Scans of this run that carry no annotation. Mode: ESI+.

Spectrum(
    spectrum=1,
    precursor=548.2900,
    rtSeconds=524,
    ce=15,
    mz_values=np.array([548.2962,529.8121,529.2988,486.7695,484.3919,479.2517,507.2807,520.7911,525.4481,530.3137,233.0663,257.1332,543.6938,398.9708,465.2466,164.9810,393.2076,444.7821,533.8423,175.1157,389.9185,516.4272]),
    intensity_values=np.array([1.000,0.654,0.492,0.440,0.278,0.272,0.246,0.241,0.236,0.230,0.215,0.204,0.204,0.199,0.194,0.178,0.178,0.178,0.173,0.167,0.167,0.167])
)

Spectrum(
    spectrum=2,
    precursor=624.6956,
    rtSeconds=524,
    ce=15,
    mz_values=np.array([624.6915,395.7359,583.3082,617.8733,210.1214,605.6649,621.9326,549.3027,273.1270,446.9125,283.1765,413.2403,573.3328,366.9854,536.0562,581.3098,551.3103,287.1439,419.3100,596.6703,612.9451,398.3720]),
    intensity_values=np.array([1.000,0.064,0.047,0.026,0.024,0.024,0.024,0.022,0.021,0.021,0.021,0.018,0.018,0.017,0.017,0.017,0.016,0.016,0.015,0.015,0.015,0.015])
)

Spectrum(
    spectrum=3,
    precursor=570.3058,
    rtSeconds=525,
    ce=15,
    mz_values=np.array([283.2627,284.2625,551.9217,517.2704,529.6996,262.8598,499.4529,540.2847,536.7994,544.7671,472.7466,155.0666,243.1563,451.2281,519.5060,551.5475,170.1156,395.0333,327.0522,493.9369,543.0492,435.1597]),
    intensity_values=np.array([1.000,0.885,0.747,0.701,0.644,0.609,0.598,0.586,0.575,0.575,0.517,0.506,0.504,0.483,0.483,0.483,0.425,0.414,0.379,0.379,0.379,0.368])
)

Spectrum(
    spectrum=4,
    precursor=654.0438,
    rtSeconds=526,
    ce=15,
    mz_values=np.array([654.0436,630.3476,624.6924,625.0228,595.3481,610.3666,634.6910,625.7017,610.3510,611.3618,629.9935,630.3649,585.5067,559.3021,603.3731,227.1272,610.6812,611.0148,210.1162,588.3414]),
    intensity_values=np.array([1.000,0.014,0.010,0.010,0.009,0.009,0.009,0.008,0.008,0.007,0.007,0.007,0.007,0.007,0.006,0.006,0.006,0.006,0.006,0.006])
)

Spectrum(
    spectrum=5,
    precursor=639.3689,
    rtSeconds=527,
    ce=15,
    mz_values=np.array([639.3685,595.3417,610.3516,451.2294,507.2705,565.9747,616.0137,510.5887,615.6707,315.1769,133.0874,611.0099,557.3076,551.8044]),
    intensity_values=np.array([1.000,0.016,0.015,0.014,0.009,0.008,0.007,0.007,0.007,0.006,0.006,0.006,0.006,0.006])
)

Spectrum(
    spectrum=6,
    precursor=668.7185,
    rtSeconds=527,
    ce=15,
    mz_values=np.array([668.7202,624.6932,639.7074,645.0228,645.6960,625.0229,625.7047,625.3683,645.3574,585.8134,574.3175,639.0275,625.3524,639.3762,616.2049,650.5930,519.8265,656.3478,581.3076,441.2396,390.0229,551.2894]),
    intensity_values=np.array([1.000,0.185,0.087,0.071,0.067,0.058,0.047,0.036,0.029,0.028,0.025,0.024,0.023,0.022,0.020,0.019,0.019,0.019,0.018,0.017,0.015,0.015])
)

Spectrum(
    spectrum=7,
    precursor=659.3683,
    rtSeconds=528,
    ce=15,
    mz_values=np.array([659.3741,639.3716,639.7061,659.3588,639.3563,640.0331,640.0501,615.3422,640.3671,639.3057,636.3401,580.6677,639.6789,177.1078,463.2458,615.6792,331.1689,453.1740,646.6653,381.1678,504.5029,133.0889]),
    intensity_values=np.array([1.000,0.935,0.901,0.347,0.289,0.271,0.190,0.185,0.177,0.169,0.154,0.148,0.113,0.110,0.106,0.102,0.095,0.095,0.095,0.092,0.089,0.088])
)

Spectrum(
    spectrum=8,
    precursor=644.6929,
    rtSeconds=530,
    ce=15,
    mz_values=np.array([625.0302,644.6959,580.6666,624.6924,601.3355,609.3428,335.1241,576.6456,581.0093,595.8314,518.6042,352.3712,609.6760,625.3336,600.6716,536.6448,610.2749,601.8042,623.3649,551.3088,625.3768,606.2914]),
    intensity_values=np.array([1.000,0.949,0.445,0.284,0.241,0.227,0.217,0.213,0.189,0.189,0.186,0.180,0.178,0.175,0.164,0.158,0.158,0.156,0.153,0.148,0.145,0.137])
)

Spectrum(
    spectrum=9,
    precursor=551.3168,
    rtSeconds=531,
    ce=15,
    mz_values=np.array([551.3169,451.2287,463.2484,375.1957,534.7075,522.6133,507.2809,441.2391,515.2806,521.9694,133.0858,507.2723,485.7664,495.2560,331.1661]),
    intensity_values=np.array([1.000,0.010,0.009,0.009,0.009,0.008,0.007,0.007,0.007,0.006,0.006,0.006,0.006,0.006,0.005])
)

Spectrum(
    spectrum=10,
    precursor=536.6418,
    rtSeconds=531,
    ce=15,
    mz_values=np.array([536.6417,271.1510,508.9250,243.1172,508.2816,419.2232,427.2185,507.2965,375.1962,451.2260,515.2720,507.2733,315.1792]),
    intensity_values=np.array([1.000,0.012,0.009,0.009,0.009,0.008,0.008,0.007,0.007,0.006,0.006,0.006,0.005])
)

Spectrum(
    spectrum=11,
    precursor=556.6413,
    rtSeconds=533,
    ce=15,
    mz_values=np.array([536.9742,536.6405,537.3105,556.6478,537.0327,523.2556,247.2077,531.8420,451.2200,519.6060,544.9107,538.5030,325.2047,537.7275,477.5462,121.0639,376.1922,537.2884,312.1750,522.8658,432.1371,495.2538]),
    intensity_values=np.array([1.000,0.681,0.532,0.402,0.197,0.190,0.167,0.160,0.152,0.147,0.147,0.142,0.137,0.130,0.122,0.122,0.112,0.112,0.105,0.102,0.097,0.095])
)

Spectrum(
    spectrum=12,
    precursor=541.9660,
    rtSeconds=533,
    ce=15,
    mz_values=np.array([521.9679,522.2966,522.6412,522.3060,507.3069,247.2078,463.2508,407.0506,531.4111,187.1311,541.9727,331.1630,119.0875,362.7607,522.1617,419.2242,498.4188,311.2929,133.0854,153.0577,391.1745,431.2161]),
    intensity_values=np.array([1.000,0.728,0.629,0.452,0.225,0.175,0.175,0.169,0.163,0.160,0.160,0.151,0.148,0.145,0.145,0.142,0.142,0.131,0.128,0.125,0.125,0.122])
)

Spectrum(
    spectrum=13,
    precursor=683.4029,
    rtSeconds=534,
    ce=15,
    mz_values=np.array([683.4030,640.8483,640.3486]),
    intensity_values=np.array([1.000,0.010,0.010])
)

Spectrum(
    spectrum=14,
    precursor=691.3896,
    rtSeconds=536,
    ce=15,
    mz_values=np.array([691.3896,661.3894,565.6252,661.8797,662.3955,617.3518,133.0849,292.2393,572.8356,625.3489,624.3871,664.7030,647.8416,611.3193,624.8809,375.1959,677.2215,662.1552,645.6627,570.0790,608.1808,618.3578]),
    intensity_values=np.array([1.000,0.061,0.042,0.015,0.012,0.011,0.010,0.010,0.010,0.009,0.009,0.008,0.007,0.007,0.007,0.006,0.006,0.006,0.006,0.006,0.006,0.005])
)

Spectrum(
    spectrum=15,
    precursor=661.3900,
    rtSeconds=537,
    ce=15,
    mz_values=np.array([661.3895,595.3373]),
    intensity_values=np.array([1.000,0.007])
)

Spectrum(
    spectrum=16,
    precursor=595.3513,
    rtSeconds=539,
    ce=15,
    mz_values=np.array([595.3510,529.3156,463.2472,243.1144,507.2735,530.3052,552.3348,576.3752,345.9797,567.3059,552.2946,103.0522,287.1437]),
    intensity_values=np.array([1.000,0.011,0.009,0.008,0.007,0.007,0.006,0.006,0.005,0.005,0.005,0.005,0.005])
)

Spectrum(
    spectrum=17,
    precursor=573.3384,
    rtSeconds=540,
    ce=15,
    mz_values=np.array([573.3382,551.2964,463.2473,419.2220,199.0961,562.3973]),
    intensity_values=np.array([1.000,0.010,0.008,0.006,0.006,0.005])
)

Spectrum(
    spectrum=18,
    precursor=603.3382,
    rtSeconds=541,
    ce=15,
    mz_values=np.array([603.3368,573.3407,585.6556,437.2279,456.0039,520.8252,516.7299,451.2278,559.7976,541.3073,168.8917,185.0547,507.2914,536.4701,545.7622,568.7973,435.2235,570.9990,314.7827,284.8228,166.0904,338.8371]),
    intensity_values=np.array([1.000,0.113,0.065,0.056,0.046,0.039,0.037,0.035,0.035,0.034,0.032,0.031,0.031,0.030,0.030,0.030,0.028,0.028,0.026,0.025,0.024,0.024])
)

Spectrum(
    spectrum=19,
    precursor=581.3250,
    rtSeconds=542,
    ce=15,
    mz_values=np.array([581.3245,560.6612,480.2458,484.3270,407.2070,401.2438,121.0641,575.3043,495.2534,560.9865,507.2832,523.8701,551.2899,247.2076,280.9558,312.8201,375.1926,330.8882,507.2958,451.2258,576.4404,120.0881]),
    intensity_values=np.array([1.000,0.115,0.062,0.058,0.054,0.052,0.048,0.043,0.040,0.040,0.038,0.036,0.032,0.030,0.030,0.029,0.029,0.028,0.028,0.027,0.027,0.026])
)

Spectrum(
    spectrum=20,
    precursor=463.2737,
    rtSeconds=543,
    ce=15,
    mz_values=np.array([463.2739,331.1703,271.1502,375.1927,199.0927,420.2177,315.1788,400.2097,155.0681,419.2187,376.1990,271.1438,287.1463,287.1411,292.2994,347.1555,316.1415,215.0850,227.1268]),
    intensity_values=np.array([1.000,0.020,0.014,0.013,0.012,0.009,0.008,0.008,0.007,0.007,0.007,0.007,0.007,0.007,0.006,0.006,0.006,0.006,0.006])
)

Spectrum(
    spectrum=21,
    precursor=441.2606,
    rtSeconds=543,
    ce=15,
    mz_values=np.array([441.2600,419.2190,331.1763,271.1506,243.1237,287.1440,243.1149,435.2177,155.0682,331.1688,259.1105,420.2267,171.0648,347.1685,332.1726,133.0855,391.1863,163.1138,375.1996,169.0804,288.1454,215.0888]),
    intensity_values=np.array([1.000,0.030,0.029,0.027,0.023,0.022,0.017,0.015,0.014,0.013,0.013,0.013,0.011,0.011,0.009,0.009,0.009,0.008,0.008,0.008,0.008,0.008])
)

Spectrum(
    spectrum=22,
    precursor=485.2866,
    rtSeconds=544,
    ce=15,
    mz_values=np.array([485.2859,456.8955,205.1046,476.5289,154.9720,357.4360,149.0580,149.1006,287.1489,161.0958,271.1521,228.2035,375.1949,195.0126,227.1220,284.8083,294.7847,465.2234,244.1246,419.7024,164.9837,279.0613]),
    intensity_values=np.array([1.000,0.025,0.019,0.017,0.016,0.014,0.013,0.012,0.012,0.012,0.012,0.011,0.011,0.011,0.010,0.010,0.010,0.010,0.010,0.010,0.009,0.009])
)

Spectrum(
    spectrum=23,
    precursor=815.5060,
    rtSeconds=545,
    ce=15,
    mz_values=np.array([815.5063,729.3957]),
    intensity_values=np.array([1.000,0.010])
)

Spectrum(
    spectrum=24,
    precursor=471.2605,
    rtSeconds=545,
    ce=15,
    mz_values=np.array([448.8945,441.2608,466.3462,441.7586,371.3253,451.2392,228.1805,378.7798,359.1985,291.2319,302.1449,463.2584,395.2939,150.9683,158.0484,162.1160,315.1771,185.0764,164.9832,200.8758,367.1087,150.1352]),
    intensity_values=np.array([1.000,0.857,0.843,0.800,0.586,0.471,0.457,0.457,0.443,0.428,0.400,0.400,0.386,0.371,0.371,0.371,0.357,0.343,0.329,0.329,0.314,0.313])
)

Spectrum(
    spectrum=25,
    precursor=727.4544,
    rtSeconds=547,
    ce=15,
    mz_values=np.array([727.4542,641.3441,642.3487]),
    intensity_values=np.array([1.000,0.017,0.005])
)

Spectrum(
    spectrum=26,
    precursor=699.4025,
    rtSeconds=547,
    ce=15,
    mz_values=np.array([699.4023,698.4016,698.9014]),
    intensity_values=np.array([1.000,0.011,0.008])
)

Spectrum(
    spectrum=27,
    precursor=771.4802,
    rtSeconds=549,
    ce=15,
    mz_values=np.array([771.4800,155.0659]),
    intensity_values=np.array([1.000,0.005])
)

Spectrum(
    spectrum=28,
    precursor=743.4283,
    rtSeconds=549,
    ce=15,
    mz_values=np.array([743.4279,712.4249,712.9237,679.3904]),
    intensity_values=np.array([1.000,0.011,0.008,0.007])
)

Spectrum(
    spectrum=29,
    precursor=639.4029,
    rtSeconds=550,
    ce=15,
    mz_values=np.array([639.4027,553.3004,553.2873,287.1452,391.1910,618.3022,513.2628]),
    intensity_values=np.array([1.000,0.012,0.007,0.006,0.006,0.005,0.005])
)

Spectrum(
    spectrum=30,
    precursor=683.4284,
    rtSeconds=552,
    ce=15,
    mz_values=np.array([683.4291,353.7305,287.1451,643.7013,155.0715]),
    intensity_values=np.array([1.000,0.006,0.006,0.006,0.006])
)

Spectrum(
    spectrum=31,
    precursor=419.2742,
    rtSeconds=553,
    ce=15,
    mz_values=np.array([419.2739,293.1346,200.1984,186.1175,186.0703,380.1772,292.1317,213.1193,222.9093,203.1412,365.1289,216.8322,312.1211,166.9959,392.3448,351.1553,248.1880,333.1675,334.1636,398.3795,376.2564]),
    intensity_values=np.array([1.000,0.069,0.046,0.042,0.032,0.028,0.026,0.024,0.022,0.021,0.020,0.018,0.018,0.016,0.016,0.015,0.013,0.013,0.013,0.013,0.012])
)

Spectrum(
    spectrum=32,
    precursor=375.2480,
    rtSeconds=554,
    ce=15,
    mz_values=np.array([375.2485,112.9589,187.0760,169.0453,340.7965,302.0967,244.0929,302.1833,185.0697,329.0712]),
    intensity_values=np.array([1.000,0.144,0.086,0.061,0.056,0.054,0.051,0.051,0.046,0.034])
)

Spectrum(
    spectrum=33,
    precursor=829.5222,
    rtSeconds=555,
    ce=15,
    mz_values=np.array([829.5220,378.7303,644.1547,753.0048,730.3999,745.0189,403.2253,366.2733,705.4300,567.2920,753.9175,725.4290,780.4533,749.7410,786.9513,211.1280,810.5457,520.1896,551.2914,569.6846,647.3842,662.9705]),
    intensity_values=np.array([1.000,0.012,0.009,0.009,0.009,0.008,0.008,0.007,0.007,0.007,0.007,0.007,0.007,0.006,0.006,0.006,0.006,0.006,0.006,0.006,0.006,0.006])
)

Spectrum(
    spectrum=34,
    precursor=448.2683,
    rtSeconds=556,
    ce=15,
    mz_values=np.array([448.2734,184.8866,160.8414,133.0757,155.0706,194.8855,121.0683,419.2259,127.0380,419.2909,438.7047,200.8638,243.1220,301.1611,433.1835,389.0970,249.1069,170.8916,370.3026,391.1990,178.0233,186.9080]),
    intensity_values=np.array([1.000,0.288,0.247,0.224,0.212,0.200,0.194,0.171,0.153,0.153,0.153,0.141,0.141,0.135,0.135,0.129,0.100,0.100,0.094,0.094,0.088,0.088])
)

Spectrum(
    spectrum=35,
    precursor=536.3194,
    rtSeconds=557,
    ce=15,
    mz_values=np.array([506.2957,536.3140,523.2648,200.8577,315.0833,147.0703,202.8636,495.3430,425.2058,487.8487,369.1854,379.2404,185.8908,391.1799,511.3700,353.1848,177.0042,404.9606,416.7804,417.7173,143.0835,302.8129]),
    intensity_values=np.array([1.000,0.942,0.528,0.319,0.239,0.233,0.227,0.215,0.209,0.190,0.178,0.172,0.160,0.160,0.160,0.153,0.147,0.141,0.141,0.141,0.135,0.129])
)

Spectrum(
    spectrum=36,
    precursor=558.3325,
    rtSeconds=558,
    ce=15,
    mz_values=np.array([558.3276,184.8874,305.2426,477.2842,263.0631,429.2859,420.1819,212.2427,342.7920,289.8316,191.1037,200.8623,299.1778,261.1267,333.1933,145.8468,261.2183,271.2267,359.1523,262.8633,346.7846,203.0639]),
    intensity_values=np.array([1.000,0.597,0.569,0.556,0.472,0.472,0.458,0.417,0.417,0.403,0.389,0.361,0.347,0.319,0.319,0.306,0.306,0.278,0.278,0.264,0.264,0.250])
)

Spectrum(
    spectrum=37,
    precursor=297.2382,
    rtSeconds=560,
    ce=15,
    mz_values=np.array([297.2413,239.2664,239.1343,264.9030,248.9842,113.1408,120.9267,287.9379,115.8370,122.8389,106.0782,284.3031,287.8450,132.0921,190.1642,150.8388,238.1012,268.2949,269.8830,121.9370,199.1545,231.1615]),
    intensity_values=np.array([1.000,0.463,0.383,0.315,0.265,0.259,0.253,0.253,0.240,0.228,0.216,0.210,0.204,0.198,0.198,0.185,0.185,0.185,0.185,0.184,0.179,0.179])
)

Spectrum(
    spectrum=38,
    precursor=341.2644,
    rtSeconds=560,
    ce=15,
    mz_values=np.array([341.2651,144.8721,180.1391,334.1774,317.3703,298.2720,324.1320,301.0697,185.1333,122.0951,263.2389,302.1637,290.8445,319.2441,316.2389,333.2730,328.3971,141.0827,211.8561,223.1541,124.0837,186.2192]),
    intensity_values=np.array([1.000,0.069,0.053,0.052,0.050,0.044,0.044,0.043,0.041,0.034,0.034,0.033,0.030,0.030,0.027,0.026,0.024,0.023,0.023,0.023,0.021,0.021])
)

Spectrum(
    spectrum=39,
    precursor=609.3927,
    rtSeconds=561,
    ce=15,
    mz_values=np.array([609.3909,517.2110,509.2728,331.1647,147.0634,355.0739,406.7659,404.7940,385.9067,523.3007,331.1743,537.2815,403.9234,169.0539,314.8515,607.3616,356.0723,224.0270,387.8590,484.3176,519.5906,506.3071]),
    intensity_values=np.array([1.000,0.029,0.025,0.022,0.020,0.020,0.020,0.019,0.017,0.016,0.016,0.016,0.015,0.015,0.015,0.014,0.014,0.013,0.013,0.013,0.013,0.012])
)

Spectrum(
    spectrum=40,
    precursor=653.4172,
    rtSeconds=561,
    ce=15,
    mz_values=np.array([653.4173,553.2964,446.2491,155.0673,359.2144,499.7804,596.9756,287.1430,402.6660,617.1945,639.4654,452.7529,638.9825,243.1204,467.8672,554.3007,391.7957,513.2629,195.9723,252.9198,269.2550,287.1540]),
    intensity_values=np.array([1.000,0.058,0.016,0.014,0.014,0.012,0.012,0.011,0.011,0.011,0.010,0.010,0.010,0.009,0.008,0.008,0.008,0.008,0.008,0.008,0.007,0.007])
)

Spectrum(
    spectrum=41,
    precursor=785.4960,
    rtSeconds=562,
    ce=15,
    mz_values=np.array([785.4930,184.0721,448.1350,100.1120,396.1098,388.1877,530.6699,685.3736,174.1266,578.8402,743.5400,226.2665,232.8081,184.8895,593.1921,629.5181,446.7062,775.3156,198.8616,558.6135,532.9999,738.8237]),
    intensity_values=np.array([1.000,0.049,0.049,0.039,0.034,0.034,0.032,0.032,0.031,0.030,0.029,0.027,0.027,0.026,0.025,0.025,0.024,0.024,0.023,0.023,0.022,0.022])
)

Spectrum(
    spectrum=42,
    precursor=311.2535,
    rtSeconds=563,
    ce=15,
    mz_values=np.array([111.8813,169.9162,108.9712,134.0723,180.1330,214.0275,278.3425,288.7396,180.1414,281.7257,155.8444,253.1330,202.1055,300.3151,133.0767,200.8359,166.0282,221.9836,261.2351,195.1346,300.1765,119.9522]),
    intensity_values=np.array([1.000,0.984,0.968,0.968,0.795,0.774,0.774,0.758,0.750,0.613,0.597,0.597,0.581,0.564,0.548,0.548,0.532,0.532,0.532,0.516,0.500,0.484])
)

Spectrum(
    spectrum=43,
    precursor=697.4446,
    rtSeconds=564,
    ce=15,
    mz_values=np.array([697.4476,697.4341,682.4025,587.0764,332.1774,661.8959,501.2583,184.0552,239.8429,388.7349,554.7600,476.9819,562.7054,342.8064,418.7756,664.4291,208.1268,240.1618,227.1287,437.6928,688.5266,340.7887]),
    intensity_values=np.array([1.000,0.301,0.062,0.044,0.040,0.040,0.038,0.037,0.035,0.034,0.031,0.031,0.031,0.030,0.030,0.030,0.028,0.028,0.027,0.027,0.027,0.026])
)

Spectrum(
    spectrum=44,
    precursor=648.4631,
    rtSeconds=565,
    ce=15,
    mz_values=np.array([184.8867,200.8639,604.4150,134.0925,117.0930,370.8348,394.7110,400.3865,551.3287,631.4389,221.0874,249.1430,409.1984,623.4327,378.7352,380.7612,158.9648,280.0354,504.3017,606.8883,133.0869,207.0310]),
    intensity_values=np.array([1.000,0.701,0.552,0.494,0.437,0.414,0.368,0.368,0.356,0.345,0.333,0.299,0.299,0.299,0.276,0.276,0.264,0.264,0.264,0.264,0.262,0.253])
)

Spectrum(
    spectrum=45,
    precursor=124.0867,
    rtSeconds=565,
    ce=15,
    mz_values=np.array([124.0872,107.0595]),
    intensity_values=np.array([1.000,0.271])
)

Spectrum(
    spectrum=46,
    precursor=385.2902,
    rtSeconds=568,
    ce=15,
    mz_values=np.array([385.2895,269.2409,216.1130,330.2013,192.1407,256.3078,184.8895,201.8687,243.1145,161.0825,313.1934,214.1561,229.1416,341.0343,200.8673,266.1263,343.1321,344.1385,357.3588,369.1634,211.0107,215.1069]),
    intensity_values=np.array([1.000,0.126,0.052,0.052,0.046,0.044,0.037,0.034,0.034,0.033,0.033,0.030,0.029,0.029,0.027,0.026,0.026,0.024,0.024,0.024,0.023,0.023])
)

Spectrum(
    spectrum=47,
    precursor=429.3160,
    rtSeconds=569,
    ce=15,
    mz_values=np.array([429.3165,311.2895,320.8359,311.2961,155.0852,173.1139,163.8040,418.1864,347.1562,293.0971,264.1973,224.0301,212.8450,143.1903,357.2498,347.1638,286.8679,282.2745,330.2995,245.1916,312.2995,336.2721]),
    intensity_values=np.array([1.000,0.513,0.170,0.124,0.115,0.111,0.103,0.103,0.096,0.091,0.083,0.083,0.082,0.075,0.071,0.068,0.067,0.063,0.063,0.059,0.059,0.059])
)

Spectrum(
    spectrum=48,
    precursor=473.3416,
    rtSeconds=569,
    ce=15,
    mz_values=np.array([473.3431,210.9313,135.0046,302.2459,367.1908,307.1893,454.5329,182.1853,225.0333,362.8218,200.8608,369.1765,370.8965,273.1098,427.2989,357.3215,389.1702,329.0916,426.2836,435.2477,457.3340,403.2408]),
    intensity_values=np.array([1.000,0.192,0.128,0.128,0.123,0.100,0.100,0.096,0.096,0.096,0.091,0.091,0.091,0.087,0.087,0.082,0.082,0.078,0.073,0.073,0.073,0.064])
)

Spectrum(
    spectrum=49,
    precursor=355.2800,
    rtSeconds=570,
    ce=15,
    mz_values=np.array([355.2787,180.0795,257.2105,171.1146,214.1425,164.8734,241.1048,262.0535,198.1017,112.9526,131.0851,117.0564,144.9262,317.2469,227.0763,314.1259]),
    intensity_values=np.array([1.000,0.147,0.076,0.049,0.048,0.040,0.028,0.028,0.026,0.026,0.025,0.024,0.023,0.022,0.022,0.019])
)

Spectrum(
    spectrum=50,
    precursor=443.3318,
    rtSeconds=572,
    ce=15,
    mz_values=np.array([443.3310,217.0982,398.3252,402.9759,172.8745,250.7546,339.8099,384.6948,200.8648,339.2002,374.3494,381.9889,102.9556,219.8592,238.7637,198.1019,391.9172,319.8237,354.6746,398.0721,385.4443,184.8890]),
    intensity_values=np.array([1.000,0.018,0.017,0.015,0.015,0.014,0.013,0.013,0.013,0.013,0.013,0.013,0.012,0.012,0.012,0.011,0.011,0.011,0.011,0.011,0.011,0.010])
)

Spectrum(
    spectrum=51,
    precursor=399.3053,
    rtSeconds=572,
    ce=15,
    mz_values=np.array([399.3049,283.2593,258.7867,304.6898,391.2347,335.8501,184.8926,264.2614,327.8573,340.8567,377.9148,366.1024,324.1757,131.0751,311.1813,143.9548,265.0151,309.1489,135.1189,177.9984,357.2404,383.8124]),
    intensity_values=np.array([1.000,0.039,0.029,0.021,0.018,0.017,0.016,0.016,0.016,0.014,0.013,0.012,0.011,0.010,0.010,0.010,0.010,0.010,0.009,0.009,0.009,0.009])
)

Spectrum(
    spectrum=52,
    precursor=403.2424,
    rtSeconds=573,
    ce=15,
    mz_values=np.array([403.2423,351.1458,295.0877,295.0932,283.2592,388.3718,201.0458,236.1218,207.8780,184.8867,293.1557,159.9722,189.0165,228.0932,284.2714,150.9746,219.0593,200.8607,334.1027,238.1165,267.1917,296.9573]),
    intensity_values=np.array([1.000,0.521,0.392,0.388,0.335,0.276,0.246,0.246,0.238,0.216,0.186,0.164,0.164,0.164,0.164,0.156,0.156,0.142,0.142,0.134,0.134,0.134])
)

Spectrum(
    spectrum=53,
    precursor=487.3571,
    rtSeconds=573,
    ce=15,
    mz_values=np.array([487.3583,408.1116,182.0418,216.8370,391.2139,346.7896,133.0849,421.1998,196.1688,173.0287,191.0300,200.8615,375.2462,448.0469,309.7865,367.2029,445.2662,431.0947,459.3495,265.0402,386.2742,276.8180]),
    intensity_values=np.array([1.000,0.025,0.022,0.022,0.020,0.019,0.017,0.017,0.016,0.015,0.014,0.014,0.014,0.014,0.013,0.013,0.013,0.013,0.013,0.012,0.012,0.012])
)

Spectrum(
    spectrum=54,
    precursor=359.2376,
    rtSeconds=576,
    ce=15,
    mz_values=np.array([359.2363,359.2423,320.2680,182.1153,319.2647,318.3706,247.9907,308.0334,177.9341,323.2365,202.0799,224.8069,247.0568,144.0185,318.6777,102.0894,107.0845,272.0956,256.2382,189.1348,201.0002,342.0764]),
    intensity_values=np.array([1.000,0.387,0.089,0.057,0.053,0.050,0.047,0.047,0.044,0.044,0.042,0.042,0.042,0.041,0.034,0.032,0.032,0.031,0.029,0.028,0.028,0.026])
)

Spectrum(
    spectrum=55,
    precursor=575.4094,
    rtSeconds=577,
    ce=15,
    mz_values=np.array([575.4078,300.7901,189.0796,395.7081,112.0510,135.0811,371.6736,531.0436,559.3170,135.0025,214.9435,291.2250,339.0809,474.8660,112.8970,249.0569,219.0650,233.7976,121.0627,196.8789,463.3165,463.3513]),
    intensity_values=np.array([1.000,0.121,0.118,0.113,0.096,0.096,0.096,0.093,0.093,0.082,0.074,0.074,0.066,0.066,0.060,0.060,0.058,0.054,0.052,0.052,0.052,0.052])
)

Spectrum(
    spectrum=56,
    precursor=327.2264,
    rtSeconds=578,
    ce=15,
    mz_values=np.array([271.1486,228.1131,187.2246,200.1151,137.8463,130.0612,155.0882,209.1172,192.0271,186.2201,207.0944,268.2932,100.9590,166.1583,244.8530,287.1183,221.0583]),
    intensity_values=np.array([1.000,0.969,0.939,0.848,0.757,0.697,0.667,0.636,0.630,0.575,0.575,0.545,0.515,0.515,0.454,0.454,0.424])
)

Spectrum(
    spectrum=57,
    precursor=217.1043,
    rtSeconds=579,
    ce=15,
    mz_values=np.array([142.0650,160.0912,173.1103,128.0640,177.0490,102.0746,175.0972,176.0824,146.1150,160.1091,200.1445,119.0125,133.0816,119.0582]),
    intensity_values=np.array([1.000,0.513,0.488,0.413,0.350,0.312,0.262,0.250,0.225,0.200,0.200,0.188,0.188,0.175])
)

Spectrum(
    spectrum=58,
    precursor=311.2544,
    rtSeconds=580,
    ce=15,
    mz_values=np.array([311.2552,210.2449,213.8407,194.0938,135.0920,252.9201,134.8504,184.8837,156.0027,224.8628,240.2986,260.1068,100.0023,281.7122,204.8089,218.9080,263.2747,239.9870,254.9232,282.7650,245.9725,255.8257]),
    intensity_values=np.array([1.000,0.311,0.256,0.256,0.178,0.156,0.146,0.146,0.142,0.137,0.133,0.133,0.132,0.128,0.123,0.123,0.123,0.119,0.119,0.119,0.114,0.114])
)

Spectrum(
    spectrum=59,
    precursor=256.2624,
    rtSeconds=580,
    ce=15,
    mz_values=np.array([256.2629,201.1124,130.1231,105.0725,213.1194,156.0816,174.1043,200.2002,172.0879,122.0988,173.0700,215.0952,103.0518,211.9121,130.0650,156.8447,240.1309,161.1104,189.0677,112.9611,122.0714,154.1124]),
    intensity_values=np.array([1.000,0.151,0.148,0.132,0.106,0.103,0.090,0.087,0.084,0.081,0.081,0.074,0.071,0.061,0.058,0.058,0.058,0.052,0.051,0.048,0.048,0.048])
)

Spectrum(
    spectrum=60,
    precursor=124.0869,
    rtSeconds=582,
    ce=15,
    mz_values=np.array([124.0863,124.0793,124.1553,123.0935]),
    intensity_values=np.array([1.000,0.378,0.219,0.171])
)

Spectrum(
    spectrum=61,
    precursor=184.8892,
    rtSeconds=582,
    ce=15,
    mz_values=np.array([140.0506,170.0955,181.0965,156.0803,129.0649]),
    intensity_values=np.array([1.000,0.722,0.722,0.472,0.389])
)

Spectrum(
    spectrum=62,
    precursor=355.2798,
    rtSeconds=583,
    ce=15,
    mz_values=np.array([355.2794,192.1604,274.1480,200.1189,247.0840,179.0117,237.9551,350.4321,177.1246,342.4021,172.0911,254.2469,116.0866,346.0413,148.1493,293.8031,350.9919,326.2567,133.0871,265.7843,297.2420,313.1902]),
    intensity_values=np.array([1.000,0.027,0.027,0.025,0.025,0.024,0.024,0.022,0.022,0.021,0.021,0.021,0.019,0.019,0.018,0.018,0.018,0.017,0.017,0.015,0.015,0.015])
)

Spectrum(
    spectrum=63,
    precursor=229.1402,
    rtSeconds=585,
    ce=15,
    mz_values=np.array([229.1414,133.0770,173.0895,148.0831,126.1284,130.0637,121.0871,131.0737,148.8421,193.0817,186.1132,144.0813,175.1131]),
    intensity_values=np.array([1.000,0.646,0.500,0.496,0.475,0.389,0.352,0.352,0.352,0.352,0.296,0.259,0.259])
)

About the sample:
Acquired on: Waters SYNAPT G2-S
